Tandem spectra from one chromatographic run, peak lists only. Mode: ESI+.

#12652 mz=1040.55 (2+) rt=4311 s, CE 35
1198.0576 (39)
1280.7424 (42)
1820.0280 (54)
1822.0597 (96)
1841.0558 (94)
1854.4709 (91)
1874.2350 (118)
1877.2068 (51)
1884.7190 (87)
1890.5120 (114)
1896.5106 (90)
1917.8197 (94)
1929.2902 (258)
1939.1505 (39)
1941.3718 (43)
1943.7097 (61)
1945.3801 (93)
1949.2375 (498)
1951.1129 (116)
1951.9467 (98)
1956.2921 (107)
1959.5729 (86)
1965.5164 (276)
1974.4426 (156)
1977.2870 (718)
1978.0812 (170)
1979.1522 (127)
1979.9617 (60)
1980.7067 (44)
1981.5851 (135)
1986.3588 (369)
1989.1654 (41)
1991.0603 (134)
1993.4377 (294)
1994.2089 (44)
1999.6459 (999)

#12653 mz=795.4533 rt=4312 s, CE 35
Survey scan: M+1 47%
377.3505 (21)
403.4299 (24)
421.3121 (355)
439.3347 (756)
579.5370 (56)
597.2846 (999)
614.4472 (43)
615.0486 (89)
632.9750 (21)

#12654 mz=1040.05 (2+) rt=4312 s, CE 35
417.5081 (42)
1758.1285 (55)
1782.8656 (442)
1847.2198 (58)
1887.0652 (169)
1888.1613 (46)
1891.4816 (177)
1896.7567 (75)
1914.5865 (64)
1925.6199 (470)
1931.6482 (430)
1935.8102 (43)
1937.8558 (69)
1942.0052 (49)
1946.7830 (190)
1947.3918 (53)
1951.7057 (83)
1955.4213 (999)
1956.9210 (40)
1957.6278 (68)
1959.9513 (72)
1963.2958 (47)
1966.6067 (84)
1967.3556 (57)
1971.1642 (42)
1974.6896 (53)
1975.8463 (504)
1978.1653 (977)
1981.7537 (639)
1984.2472 (46)
1985.7230 (315)
1990.0663 (885)
1991.7688 (276)
1992.8380 (305)
1993.8732 (135)
1998.3094 (45)

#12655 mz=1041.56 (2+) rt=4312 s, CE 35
311.8071 (42)
1784.9817 (84)
1829.0995 (21)
1834.3116 (26)
1881.2931 (43)
1900.1150 (22)
1910.2501 (29)
1920.9166 (23)
1923.1783 (149)
1924.3429 (23)
1926.4705 (46)
1938.9344 (24)
1945.4857 (71)
1946.6783 (48)
1947.3602 (83)
1948.6603 (39)
1949.5331 (25)
1953.8507 (24)
1955.6482 (60)
1959.2537 (999)
1969.9172 (25)
1971.2922 (995)
1973.1798 (220)
1974.3186 (73)
1981.3210 (34)
1983.9171 (98)
1985.3304 (229)
1987.4792 (45)
1990.3386 (379)
1992.0995 (25)
1995.4583 (39)
1997.3192 (35)
1998.0768 (80)

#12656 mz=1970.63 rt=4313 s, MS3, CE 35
698.2492 (27)
1006.9137 (35)
1758.6792 (30)
1815.7480 (29)
1821.7305 (87)
1831.5710 (315)
1853.1899 (54)
1856.4258 (34)
1865.7761 (53)
1876.5903 (139)
1880.3545 (140)
1890.6201 (24)
1895.3130 (221)
1897.2498 (68)
1912.4568 (154)
1923.8196 (173)
1925.3523 (59)
1927.7244 (56)
1933.3179 (144)
1935.9099 (52)
1938.1863 (72)
1940.2922 (145)
1942.7415 (58)
1947.0432 (30)
1948.2102 (66)
1949.3799 (364)
1950.4656 (388)
1960.9497 (96)
1962.6011 (305)
1966.3176 (694)
1967.0842 (999)
1968.3401 (133)

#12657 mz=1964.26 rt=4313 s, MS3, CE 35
597.1880 (28)
1176.9246 (48)
1410.2925 (30)
1553.2827 (105)
1764.3669 (28)
1775.9712 (75)
1776.8430 (34)
1791.2278 (607)
1799.8735 (74)
1814.1746 (413)
1850.9431 (38)
1852.3291 (150)
1863.6736 (207)
1869.1516 (57)
1871.2012 (64)
1876.7810 (56)
1884.4807 (34)
1886.3943 (65)
1894.8762 (999)
1901.7048 (307)
1907.3647 (42)
1908.5244 (50)
1920.2148 (48)
1923.7373 (331)
1928.9031 (38)
1935.8855 (316)
1940.5222 (83)
1944.0791 (318)
1945.1116 (28)
1947.8994 (168)
1950.1555 (59)
1953.3613 (440)
1954.5872 (269)
1957.3967 (454)
1958.5886 (171)
1960.3271 (75)

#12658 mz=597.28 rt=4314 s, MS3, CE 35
195.3389 (865)
263.4953 (999)
295.3856 (320)
298.2266 (312)
415.9440 (346)

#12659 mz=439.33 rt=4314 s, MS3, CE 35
257.8002 (999)
421.3410 (388)

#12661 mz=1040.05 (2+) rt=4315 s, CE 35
1774.2903 (46)
1827.6233 (53)
1863.8302 (66)
1865.4449 (87)
1888.3082 (26)
1924.6296 (32)
1938.1027 (156)
1940.8876 (22)
1962.7448 (24)
1969.4054 (202)
1972.0172 (182)
1975.4176 (28)
1983.0668 (27)
1983.8167 (999)
1986.0160 (45)
1989.1742 (26)
1991.6735 (24)
1995.2118 (351)
1997.1326 (75)
1999.7118 (113)

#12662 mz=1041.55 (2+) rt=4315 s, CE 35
481.9692 (49)
1783.0270 (25)
1845.4407 (34)
1867.3859 (27)
1882.7117 (36)
1884.2882 (29)
1891.7307 (221)
1894.8170 (30)
1904.0936 (82)
1905.8058 (119)
1909.0502 (41)
1919.7000 (81)
1922.5861 (529)
1929.1345 (440)
1938.3903 (428)
1942.1702 (65)
1946.8519 (29)
1952.1066 (25)
1955.9088 (140)
1962.0042 (60)
1962.7367 (119)
1965.4846 (40)
1968.9510 (356)
1975.5437 (58)
1976.4528 (180)
1979.6438 (52)
1981.5568 (316)
1984.0861 (87)
1984.9729 (217)
1985.6696 (999)
1987.9935 (32)
1990.7013 (73)
1992.1752 (110)
1995.1180 (28)
1998.4591 (57)
1999.6964 (868)

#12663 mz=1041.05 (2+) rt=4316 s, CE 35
424.5434 (39)
726.3843 (34)
908.0775 (88)
1623.5110 (33)
1813.0032 (75)
1860.0247 (46)
1873.1740 (396)
1891.7084 (34)
1900.1176 (34)
1909.2704 (36)
1916.8552 (42)
1924.3928 (74)
1926.1212 (169)
1933.3824 (25)
1934.0543 (142)
1938.2169 (23)
1940.0426 (29)
1941.2736 (41)
1955.1951 (125)
1957.5673 (124)
1958.8274 (621)
1967.4769 (151)
1970.0090 (24)
1971.0629 (63)
1976.2522 (30)
1978.3912 (999)
1980.2230 (762)
1985.3856 (31)
1987.6757 (41)
1988.4576 (136)
1990.7618 (42)
1992.5585 (110)
1994.5634 (404)
1995.9247 (38)
1998.5609 (966)
1999.7664 (49)

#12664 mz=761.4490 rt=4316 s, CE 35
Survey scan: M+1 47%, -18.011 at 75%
451.4073 (923)
681.4972 (999)

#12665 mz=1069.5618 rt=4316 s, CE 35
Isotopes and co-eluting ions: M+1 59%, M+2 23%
528.3722 (999)
665.6467 (317)

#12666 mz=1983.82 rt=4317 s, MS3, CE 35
1804.6768 (30)
1813.1960 (27)
1817.3997 (96)
1833.6208 (44)
1852.5674 (73)
1875.4343 (77)
1921.4290 (135)
1934.4814 (595)
1938.1926 (79)
1940.8098 (22)
1945.2913 (40)
1955.6331 (101)
1958.5925 (115)
1960.2190 (999)
1961.3113 (86)
1971.2239 (551)
1972.6785 (22)
1976.4656 (21)
1980.2383 (242)

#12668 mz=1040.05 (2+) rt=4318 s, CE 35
1820.3917 (29)
1830.0745 (25)
1845.2357 (104)
1879.6149 (48)
1900.1044 (89)
1904.2712 (45)
1906.8435 (26)
1926.6174 (28)
1929.3920 (27)
1936.5699 (431)
1947.4176 (25)
1948.8324 (32)
1954.1614 (33)
1959.5037 (23)
1967.8610 (40)
1973.0887 (870)
1973.9569 (30)
1975.4719 (28)
1980.2101 (21)
1982.1136 (999)
1983.1105 (582)
1988.1614 (46)
1991.1476 (850)
1994.6559 (160)
1999.5597 (135)

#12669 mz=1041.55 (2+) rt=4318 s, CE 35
879.1064 (26)
1797.0492 (33)
1880.3595 (26)
1890.9269 (470)
1899.3688 (21)
1903.7281 (173)
1908.8024 (166)
1909.4332 (36)
1917.2460 (59)
1918.0558 (40)
1940.4886 (94)
1942.7556 (43)
1947.1730 (221)
1953.0984 (999)
1958.4071 (342)
1964.1619 (334)
1969.5763 (46)
1973.3712 (65)
1975.1891 (809)
1977.1046 (27)
1977.9283 (591)
1981.4486 (111)
1983.5958 (65)
1985.0873 (115)
1986.9436 (116)
1989.4672 (42)
1991.1632 (449)
1992.5540 (29)
1994.2416 (22)
1999.7562 (400)

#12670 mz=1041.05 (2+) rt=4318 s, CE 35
1788.4701 (41)
1862.8241 (104)
1897.7867 (28)
1905.7467 (26)
1921.6472 (23)
1937.7242 (254)
1945.6735 (22)
1947.1165 (44)
1952.0243 (164)
1956.7445 (27)
1960.6477 (63)
1962.9388 (56)
1969.9056 (999)
1972.7010 (38)
1974.1901 (67)
1975.3895 (22)
1980.0592 (26)
1990.5135 (87)
1991.5828 (118)
1993.3934 (23)
1998.6962 (94)

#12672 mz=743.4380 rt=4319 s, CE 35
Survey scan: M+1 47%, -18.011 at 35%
285.0924 (159)
599.5514 (999)
621.9993 (50)
725.4367 (233)

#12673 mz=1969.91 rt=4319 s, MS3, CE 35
935.6003 (67)
1100.5498 (81)
1459.5994 (37)
1687.8333 (53)
1716.4465 (88)
1753.1602 (37)
1795.8740 (180)
1806.2949 (85)
1810.2717 (217)
1810.9636 (32)
1873.5925 (214)
1876.7393 (27)
1881.4473 (166)
1886.4250 (103)
1899.7346 (61)
1905.1223 (221)
1906.6982 (39)
1913.8140 (47)
1916.0974 (999)
1918.7273 (58)
1920.6360 (376)
1925.6140 (93)
1928.0813 (98)
1931.8540 (38)
1934.2651 (698)
1936.5554 (42)
1941.8982 (43)
1947.8269 (48)
1949.8933 (269)
1950.5525 (32)
1955.3489 (195)
1956.6050 (30)
1959.0608 (563)
1961.6697 (39)
1963.6580 (42)
1964.3206 (118)

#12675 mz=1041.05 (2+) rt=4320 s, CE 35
585.3051 (34)
586.1104 (23)
1303.2970 (28)
1668.2625 (58)
1691.2999 (23)
1846.9200 (43)
1857.9518 (30)
1870.6678 (262)
1882.4822 (21)
1905.5189 (22)
1917.1630 (31)
1919.6764 (999)
1925.6608 (97)
1928.5349 (99)
1935.6262 (44)
1941.0243 (21)
1942.7496 (605)
1945.7190 (172)
1948.9957 (182)
1955.1112 (47)
1961.5940 (27)
1966.5929 (48)
1975.6879 (119)
1976.5206 (23)
1979.3558 (27)
1980.4796 (33)
1983.5720 (209)
1984.4215 (54)
1985.1976 (155)
1987.2316 (45)
1988.0844 (37)
1990.0333 (97)
1991.8383 (32)
1992.6893 (40)
1995.1637 (284)
1998.6960 (58)

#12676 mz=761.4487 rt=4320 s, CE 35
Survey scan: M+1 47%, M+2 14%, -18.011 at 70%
423.3586 (639)
699.5930 (999)

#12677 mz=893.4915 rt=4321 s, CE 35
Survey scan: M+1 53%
566.7681 (211)
581.4514 (101)
617.2431 (353)
668.4190 (186)
681.4387 (999)

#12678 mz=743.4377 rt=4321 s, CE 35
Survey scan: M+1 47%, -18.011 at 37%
213.1658 (136)
247.1701 (38)
297.2001 (27)
307.1018 (29)
403.1553 (23)
408.1407 (41)
423.4594 (132)
477.7120 (33)
549.5370 (83)
567.1746 (194)
581.2659 (98)
599.4168 (999)
725.3822 (166)

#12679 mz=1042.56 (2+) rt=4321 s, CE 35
1749.5442 (90)
1757.9110 (68)
1797.6957 (37)
1802.7010 (20)
1820.1444 (55)
1845.7087 (46)
1850.5417 (20)
1870.6488 (200)
1888.2692 (24)
1891.0170 (197)
1899.9906 (212)
1909.8967 (25)
1922.9608 (323)
1923.5804 (269)
1926.0336 (57)
1930.3629 (27)
1936.3956 (224)
1942.2413 (55)
1945.7738 (79)
1955.0082 (83)
1957.5896 (38)
1963.6425 (167)
1964.3317 (131)
1965.4680 (21)
1968.2014 (35)
1969.8312 (36)
1971.7917 (139)
1976.0348 (58)
1979.5514 (156)
1982.3334 (999)
1985.9664 (21)
1988.9730 (84)
1995.1344 (134)
1999.8080 (843)

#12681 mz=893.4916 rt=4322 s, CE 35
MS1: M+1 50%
413.3863 (103)
422.6920 (373)
478.4275 (254)
507.8654 (409)
566.8796 (93)
581.4607 (999)
584.6307 (218)
598.6478 (110)
599.3090 (113)
617.1877 (957)
717.3043 (340)
761.4061 (217)
771.6027 (416)
787.1708 (298)
857.0212 (274)
874.4279 (340)

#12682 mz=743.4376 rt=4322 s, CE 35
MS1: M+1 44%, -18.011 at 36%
297.1697 (57)
320.6696 (27)
337.9429 (25)
405.4771 (205)
407.4164 (29)
423.4060 (202)
433.4685 (40)
549.2369 (71)
567.4125 (47)
579.5252 (22)
581.1749 (68)
599.4327 (999)
651.8475 (24)
660.6957 (34)
725.3412 (285)

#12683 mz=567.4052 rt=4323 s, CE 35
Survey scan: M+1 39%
269.2913 (38)
308.6833 (24)
325.3717 (35)
405.4632 (74)
423.3592 (999)
441.1306 (28)
493.3936 (22)
507.6089 (28)
537.3189 (35)
546.8782 (37)
549.4521 (164)

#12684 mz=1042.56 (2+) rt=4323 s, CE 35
1876.6786 (214)
1910.3788 (25)
1914.4054 (58)
1921.8020 (21)
1922.5338 (32)
1930.5011 (83)
1931.4031 (58)
1941.6588 (42)
1944.7567 (85)
1946.4596 (41)
1953.2992 (41)
1963.0504 (51)
1963.8337 (194)
1969.9554 (59)
1978.1395 (314)
1981.0184 (731)
1985.1956 (57)
1990.2019 (999)
1995.4672 (28)
1997.5626 (104)

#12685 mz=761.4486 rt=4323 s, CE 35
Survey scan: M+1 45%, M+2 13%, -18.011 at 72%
321.1924 (257)
406.7671 (94)
482.8005 (120)
578.3379 (314)
585.1870 (225)
604.5433 (999)
652.5359 (155)
665.1362 (607)
706.7118 (195)
708.7764 (773)
719.4055 (207)
726.3391 (326)
727.4740 (491)
743.8226 (511)
744.4900 (998)
745.3779 (283)

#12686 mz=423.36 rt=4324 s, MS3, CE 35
159.2796 (285)
162.9865 (308)
172.8727 (140)
177.1994 (304)
201.4332 (810)
203.4994 (348)
213.3786 (320)
215.3020 (549)
227.1985 (212)
229.0485 (296)
241.5363 (231)
283.5318 (183)
295.2260 (286)
325.4540 (386)
349.2194 (725)
351.5630 (227)
365.4849 (778)
405.4805 (999)

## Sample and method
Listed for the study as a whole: food metagenome, blank sample
Mass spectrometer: LTQ-FT (Thermo Fisher Scientific)
Run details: food: Tofu; organism: food metagenome
Data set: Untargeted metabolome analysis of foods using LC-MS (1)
